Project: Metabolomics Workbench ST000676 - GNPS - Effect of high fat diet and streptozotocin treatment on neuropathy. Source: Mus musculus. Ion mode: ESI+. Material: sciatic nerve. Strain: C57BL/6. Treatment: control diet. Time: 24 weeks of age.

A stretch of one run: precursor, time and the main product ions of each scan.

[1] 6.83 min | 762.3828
(86.0967,2);
(124.9990,6);
(184.0719,100);
(185.0748,43);
(186.0765,19);
(760.1578,9)

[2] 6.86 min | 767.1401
(184.0708,35);
(185.0768,5);
(186.0792,9);
(187.0856,6);
(339.2952,10);
(504.3356,8);
(505.3613,5);
(577.5209,6);
(577.5405,8);
(625.5168,91);
(626.5184,100);
(627.5233,10);
(627.5472,9);
(707.5443,5);
(749.5905,7);
(760.5643,12);
(761.5740,5);
(761.5921,7)

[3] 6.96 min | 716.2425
(184.0693,19);
(326.2723,26);
(327.2756,17);
(339.2832,44);
(339.2996,26);
(340.2927,100);
(341.2949,31);
(376.2645,31);
(377.2621,31);
(378.2556,23);
(391.2686,16);
(392.2867,21);
(574.5178,35);
(575.4816,19);
(575.5168,91);
(601.4954,24);
(601.5208,33);
(601.5672,20)

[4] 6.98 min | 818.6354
(184.0727,5);
(633.5825,100);
(677.5523,43);
(760.5878,36)

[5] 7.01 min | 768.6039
(330.2785,2);
(341.3054,17);
(627.5340,100)

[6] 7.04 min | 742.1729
(184.0697,6);
(264.2668,22);
(278.2876,11);
(282.2807,7);
(287.2365,6);
(421.2724,5);
(544.5516,22);
(546.5513,4);
(550.5509,14);
(562.5549,52);
(580.5552,5);
(580.5791,3);
(600.5238,7);
(601.5220,18);
(627.5319,35);
(627.5720,4);
(724.6100,100);
(724.6544,5)

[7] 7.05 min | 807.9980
(184.0716,13);
(262.2516,13);
(263.2560,9);
(603.5388,2);
(609.5842,9);
(625.5111,3);
(626.5762,5);
(627.5916,40);
(645.5840,3);
(645.6103,7);
(749.5170,6);
(749.5968,3);
(789.6450,100);
(790.6516,4)

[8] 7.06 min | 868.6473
(184.0719,9);
(683.5961,81);
(810.6012,100)

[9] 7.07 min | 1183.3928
(289.1494,7);
(614.3296,4);
(831.0371,4);
(887.5746,5);
(902.4735,3);
(937.1097,9);
(993.6458,7);
(1014.5601,4);
(1050.1990,9);
(1087.3413,9);
(1087.6760,3);
(1120.3619,35);
(1120.6957,13);
(1123.7291,8);
(1139.3700,6);
(1173.2610,12);
(1177.7136,8);
(1183.3854,100)

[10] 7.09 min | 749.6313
(184.0730,28);
(185.0756,5);
(285.2436,5);
(286.2460,3);
(313.2747,55);
(314.2780,45);
(341.3047,5);
(342.3081,4);
(551.5046,22);
(552.5086,100);
(569.5163,7);
(570.5190,28);
(732.5739,5)

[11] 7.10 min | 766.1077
(184.0738,18);
(378.2762,32);
(379.2801,21);
(387.2880,57);
(388.2929,79);
(389.2936,12);
(390.3044,9);
(511.2999,10);
(586.5464,19);
(586.5710,16);
(603.5436,21);
(604.5623,17);
(624.5341,52);
(625.5204,100);
(627.5430,9);
(707.5516,14);
(723.4860,20);
(747.5610,8)

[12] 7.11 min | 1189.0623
(289.1471,4);
(614.3294,4);
(887.5741,3);
(937.1049,6);
(993.6488,5);
(1050.1960,7);
(1087.3440,8);
(1120.3635,34);
(1120.6993,10);
(1123.7322,7);
(1139.3689,6);
(1173.2622,10);
(1177.7083,10);
(1178.0564,4);
(1183.3893,100);
(1183.7246,31);
(1184.0527,6);
(1189.0656,12)

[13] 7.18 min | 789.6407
(184.0719,10);
(185.0752,3);
(264.2680,9);
(562.5549,5);
(574.5541,28);
(576.5702,3);
(592.5668,34);
(604.5377,6);
(610.5767,4);
(702.5450,5);
(754.6203,100);
(772.6299,64)

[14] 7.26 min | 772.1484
(184.0720,50);
(185.0748,9);
(264.2668,12);
(562.5555,5);
(574.5539,28);
(576.5685,3);
(592.5634,35);
(610.5735,4);
(630.5549,9);
(631.5551,2);
(754.6176,100)

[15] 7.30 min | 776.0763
(124.9977,2);
(184.0725,100);
(185.0761,16);
(307.3022,3);
(385.2737,85);
(392.2925,44);
(508.2771,4);
(595.5861,5);
(613.5895,5);
(635.5402,27);
(757.6173,2)

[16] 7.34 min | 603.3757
(97.1037,32);
(149.1300,100);
(264.2634,98)

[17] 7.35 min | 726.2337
(308.2999,3);
(337.2756,23);
(339.2719,12);
(339.2925,100);
(388.2624,59);
(390.2703,5);
(390.2861,6);
(585.5190,25);
(587.5591,8);
(628.5484,16)

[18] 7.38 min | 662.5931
(252.2672,4);
(262.2523,4);
(264.2683,23);
(282.2778,4);
(614.5822,6);
(626.5845,29);
(644.5966,100)

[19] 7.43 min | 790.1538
(86.0974,2);
(124.9997,6);
(184.0728,100);
(185.0757,23);
(787.1000,4)

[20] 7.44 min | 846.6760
(184.0727,10);
(661.6100,32);
(788.6155,100)

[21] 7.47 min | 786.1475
(124.9996,3);
(184.0728,100);
(185.0754,3);
(264.2687,7);
(576.5742,3);
(588.5694,16);
(606.5830,22);
(623.6260,2);
(624.5927,3);
(767.6477,7);
(768.6345,65)

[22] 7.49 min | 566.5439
(252.2688,4);
(264.2675,55);
(282.2781,11);
(530.5157,5);
(530.5389,2);
(548.5388,100);
(566.5513,25)

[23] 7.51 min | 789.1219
(86.0974,3);
(124.9997,7);
(184.0727,100);
(185.0754,6);
(524.3704,2);
(786.1014,4)

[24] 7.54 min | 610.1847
(221.0833,7);
(264.2718,2);
(266.9993,6);
(281.0501,8);
(311.2572,13);
(313.2761,3);
(326.9661,1);
(337.2720,2);
(339.2894,15);
(355.0686,41);
(371.1093,2);
(400.9882,4);
(415.0323,3);
(489.0577,2);
(575.5020,28);
(577.1375,3);
(593.5349,1);
(610.1832,100)

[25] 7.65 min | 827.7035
(184.0726,3);
(264.2677,7);
(265.2705,5);
(617.6022,5);
(628.6040,5);
(629.6045,26);
(630.6134,3);
(631.6151,3);
(646.6132,8);
(647.6145,46);
(648.6268,6);
(664.6268,4);
(665.6236,28);
(809.6690,100);
(810.6794,6)

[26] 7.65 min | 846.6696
(184.0726,8);
(661.6119,100);
(788.6165,90)

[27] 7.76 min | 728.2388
(265.2577,3);
(337.2691,2);
(339.2882,100);
(390.2772,54);
(446.3186,3);
(462.2942,6);
(464.3170,4);
(587.5379,31);
(710.5356,3)

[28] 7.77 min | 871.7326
(184.0723,13);
(686.6179,5);
(808.6644,2);
(813.6851,100);
(871.7308,23)

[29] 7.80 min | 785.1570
(252.2642,2);
(264.2681,35);
(265.2719,8);
(282.2755,4);
(574.5992,4);
(586.5902,17);
(592.5914,3);
(602.6003,2);
(603.5906,7);
(604.5978,61);
(605.6023,14);
(621.5931,4);
(622.6071,37);
(623.6180,12);
(766.6552,100);
(767.6390,9);
(767.6645,20)

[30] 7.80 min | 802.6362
(184.0722,16);
(264.2677,3);
(265.2713,2);
(592.5930,1);
(602.5853,2);
(603.5823,4);
(604.5908,10);
(606.6085,1);
(620.5979,2);
(621.6021,4);
(622.6038,14);
(640.6181,5);
(783.6509,2);
(784.6566,46);
(802.6395,100)

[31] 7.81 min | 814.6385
(86.0968,3);
(124.9993,8);
(184.0720,100);
(184.8556,2);
(184.9610,6);
(185.0745,37);
(652.6229,3);
(737.6066,2);
(796.6775,31);
(812.0904,14)

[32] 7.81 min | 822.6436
(184.0727,4);
(262.2503,3);
(264.2708,4);
(624.6048,5);
(642.6157,19);
(660.6251,3);
(804.6656,57);
(814.6907,4);
(822.6500,100)

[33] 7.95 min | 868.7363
(59.0625,3);
(184.0723,1);
(264.2680,3);
(612.6046,3);
(630.6170,13);
(648.6261,2);
(792.6702,30);
(810.6797,10);
(865.9615,1);
(868.7325,100)

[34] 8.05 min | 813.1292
(184.0726,20);
(262.2529,2);
(266.2842,3);
(284.2940,6);
(302.3050,2);
(614.6210,6);
(632.6331,80);
(633.6365,11);
(650.6440,100);
(651.6475,20);
(794.6796,18);
(795.6779,3)

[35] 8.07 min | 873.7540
(184.0730,14);
(687.6263,5);
(688.6290,66);
(815.7001,100)

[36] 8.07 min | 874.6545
(184.0727,9);
(689.6432,80);
(816.6484,100);
(874.6616,58)

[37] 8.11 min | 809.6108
(390.2798,4);
(392.2939,45);
(393.2953,34);
(417.3365,82);
(418.3400,100);
(419.3522,5);
(420.3573,8);
(540.3431,5);
(541.3504,7);
(667.6071,6);
(668.6079,61);
(750.5823,6);
(791.6238,8)

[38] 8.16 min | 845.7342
(184.0726,33);
(185.0749,11);
(186.0766,6);
(264.2671,5);
(618.6141,3);
(630.6201,17);
(648.6276,32);
(659.6008,3);
(660.6018,21);
(666.6387,29);
(787.6190,2);
(787.6706,4);
(810.6835,90);
(828.6917,100)

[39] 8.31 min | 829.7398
(184.0725,10);
(264.2686,8);
(265.2712,5);
(619.6214,6);
(630.6181,5);
(631.6224,29);
(632.6310,3);
(633.6363,4);
(648.6287,7);
(649.6328,38);
(667.6430,5);
(794.6869,5);
(811.6855,100);
(812.6968,6)

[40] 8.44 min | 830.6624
(184.0724,15);
(284.2946,1);
(632.6318,2);
(650.6442,19);
(668.6553,36);
(689.6354,3);
(795.6909,1);
(812.6943,1);
(813.7006,1);
(828.0192,1);
(830.6674,100)

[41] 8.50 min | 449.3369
(59.0626,50);
(428.8394,2);
(449.3425,100)

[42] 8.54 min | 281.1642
(93.0305,4);
(121.0278,5);
(122.0314,5);
(123.0324,3);
(149.0222,61);
(150.0260,92);
(151.0274,100);
(205.0876,4);
(206.0889,10);
(207.0929,21);
(281.1668,23)

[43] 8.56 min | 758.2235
(147.0649,1);
(184.0702,1);
(207.0313,1);
(221.0845,2);
(281.0495,11);
(295.1029,1);
(326.9612,1);
(339.2844,2);
(341.0131,5);
(355.0691,4);
(367.3195,1);
(400.9827,1);
(415.0337,4);
(420.3204,1);
(429.0866,6);
(503.1062,9);
(758.2176,100)

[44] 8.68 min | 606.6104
(266.2841,19);
(279.1116,1);
(284.2965,3);
(340.3568,6);
(494.1796,1);
(588.6050,22);
(604.6758,1);
(606.6172,100)

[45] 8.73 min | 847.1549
(124.9994,4);
(184.0725,100);
(185.0755,25);
(186.0771,9);
(661.6136,8);
(662.6184,3);
(843.9915,4)

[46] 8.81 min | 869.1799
(146.9805,5);
(184.0735,58);
(663.6249,10);
(683.6071,11);
(684.6017,15);
(685.6025,23);
(709.6149,9);
(807.5836,9);
(808.6174,6);
(809.5995,36);
(833.5920,7);
(834.6107,8);
(844.6824,100);
(845.6852,73);
(850.7520,5);
(866.6646,100);
(867.6646,84);
(869.1791,86)

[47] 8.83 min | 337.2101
(59.0623,100);
(254.1531,2);
(279.0905,9)

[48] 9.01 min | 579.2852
(301.1395,100);
(579.2817,10)

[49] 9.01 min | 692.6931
(59.0620,2);
(413.2744,2);
(414.2773,2);
(577.5156,100);
(674.6376,3);
(674.6791,4);
(675.4918,6);
(692.7009,23)

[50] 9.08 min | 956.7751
(184.0728,7);
(872.7162,6);
(873.7100,49);
(898.7270,100);
(956.7777,48)

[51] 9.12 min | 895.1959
(146.9806,9);
(184.0732,3);
(689.6429,26);
(690.6547,4);
(711.6265,80);
(712.6286,18);
(835.6195,100);
(836.6158,37);
(891.8394,4);
(895.1941,38)

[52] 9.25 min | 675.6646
(360.3523,26);
(640.6285,100);
(658.6409,5);
(675.6666,11)

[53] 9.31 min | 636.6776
(268.3000,72);
(286.3106,12);
(368.3900,25);
(618.6560,100)

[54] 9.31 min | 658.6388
(360.3542,13);
(640.6284,100)

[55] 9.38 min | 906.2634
(221.0824,2);
(281.0536,2);
(355.0715,9);
(429.0891,10);
(503.1007,1);
(504.3446,1);
(604.5539,1);
(606.4902,1);
(847.5815,1);
(847.7007,4);
(848.7063,1);
(870.7808,2);
(889.2233,2);
(894.6978,5);
(895.7162,1);
(898.7071,1);
(898.7599,3);
(906.2640,100)

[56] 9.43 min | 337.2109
(59.0627,100);
(279.0929,10);
(337.2118,51)

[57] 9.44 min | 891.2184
(184.0719,28);
(575.5089,20);
(577.5162,7);
(591.4996,25);
(595.4763,8);
(601.5150,10);
(603.5286,9);
(617.5184,13);
(619.5374,11);
(712.6367,7);
(835.6193,9);
(836.6371,7);
(849.6460,6);
(872.7112,100);
(873.7183,90);
(886.7300,86);
(887.7296,83);
(891.2083,94)

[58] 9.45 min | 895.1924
(146.9808,8);
(577.5065,4);
(689.6436,23);
(690.6466,3);
(711.6235,72);
(712.6302,14);
(835.6206,100);
(836.6216,26);
(859.7617,5);
(895.1964,40)

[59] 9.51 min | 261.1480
(98.9751,100);
(139.9967,28);
(141.0109,21);
(158.9935,30);
(159.0326,41);
(160.0051,44);
(160.0354,52);
(201.0319,25);
(219.1595,26);
(226.1429,9)

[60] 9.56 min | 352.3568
(74.0976,40);
(149.0170,1);
(279.1004,1);
(335.2333,2);
(352.3574,100)

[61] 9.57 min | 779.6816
(59.0610,3);
(221.0456,3);
(221.0561,1);
(222.0444,1);
(390.3028,2);
(462.2881,2);
(473.3274,1);
(474.3289,5);
(489.3275,1);
(491.4028,1);
(493.4261,1);
(508.4488,2);
(578.5090,2);
(606.5616,3);
(744.6229,28);
(762.6425,4);
(777.1768,1);
(779.6719,100)

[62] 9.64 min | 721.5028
(59.0625,2);
(184.0751,2);
(419.2445,1);
(469.2091,2);
(579.5500,1);
(580.5330,4);
(580.5642,1);
(595.3215,1);
(595.3456,2);
(606.5509,43);
(704.5252,2);
(721.5015,100)

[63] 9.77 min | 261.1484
(57.0737,8);
(98.9779,100);
(99.9760,16);
(139.9977,13);
(141.0057,6);
(158.9889,7);
(159.0253,14);
(201.0518,23);
(261.1509,9)

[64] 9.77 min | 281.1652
(121.0283,3);
(122.0319,3);
(123.0328,4);
(149.0220,39);
(150.0255,84);
(151.0273,100);
(205.0835,4);
(206.0890,7);
(207.0913,18);
(281.1657,24)

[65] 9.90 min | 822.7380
(521.4493,3);
(522.4550,4);
(523.4595,5);
(524.4654,4);
(525.4688,2);
(547.4659,2);
(548.4749,7);
(549.4777,19);
(550.4800,20);
(551.4850,13);
(574.4914,1);
(575.4969,3);
(576.5021,5);
(577.5092,5);
(578.5201,2);
(579.5142,3);
(805.7190,4);
(822.7364,100)

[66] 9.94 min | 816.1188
(124.9987,2);
(184.0722,100);
(185.0733,3);
(549.4836,2);
(797.6907,3)

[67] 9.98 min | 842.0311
(166.0681,4);
(184.0724,100);
(422.4324,14);
(423.4249,8);
(423.4456,16);
(495.4403,5);
(509.4473,5);
(535.4681,10);
(547.4988,3);
(549.4971,5);
(561.5284,7);
(643.6497,6);
(687.6285,6);
(687.6748,4);
(783.5528,6);
(823.6946,8);
(823.7414,6);
(823.7898,17)

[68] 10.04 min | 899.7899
(184.0721,11);
(571.4716,5);
(598.4929,8);
(599.4987,28);
(600.5051,64);
(601.5109,100);
(602.5151,87);
(603.5262,18);
(604.5282,13);
(643.4706,5);
(645.4872,6);
(864.7452,7);
(882.7538,94);
(896.8740,10)

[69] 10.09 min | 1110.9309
(630.6141,2);
(631.6226,4);
(648.6256,2);
(649.6326,3);
(1034.9194,4);
(1075.9305,83);
(1093.9401,58);
(1110.9401,100)

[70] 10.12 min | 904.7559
(102.0920,1);
(102.1279,45);
(184.0736,1);
(817.6479,1);
(846.6818,1);
(886.8376,1);
(886.8721,2);
(904.7446,100)

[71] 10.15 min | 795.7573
(495.4392,9);
(496.4451,13);
(521.4561,54);
(522.4594,100);
(523.4686,32);
(524.4763,56);
(549.4855,31);
(550.4904,68);
(551.4990,12);
(552.5037,23);
(577.5168,5);
(578.5235,15);
(778.6949,3);
(793.1926,3)

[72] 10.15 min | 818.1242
(87.0989,2);
(124.9986,6);
(184.0711,100);
(185.0752,18);
(339.2950,6);
(521.4708,6);
(523.4811,5);
(545.4659,2);
(547.4679,29);
(551.4885,5);
(575.4893,2);
(633.5466,6);
(633.5862,7);
(730.6144,5);
(731.5761,5);
(760.5889,10);
(799.6645,6)

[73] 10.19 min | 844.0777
(86.0966,3);
(184.0715,100);
(547.4586,6);
(547.4901,3);
(549.4893,3);
(573.4802,9);
(573.5018,2);
(659.5807,4);
(659.6072,12);
(825.7199,4);
(829.7437,4);
(841.9736,4)

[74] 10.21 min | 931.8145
(102.1278,100);
(103.0879,5);
(103.1311,12);
(184.0730,9);
(574.5041,2);
(602.5236,2);
(649.6309,4);
(844.6831,34);
(872.7169,4);
(873.7142,54);
(913.8913,4)
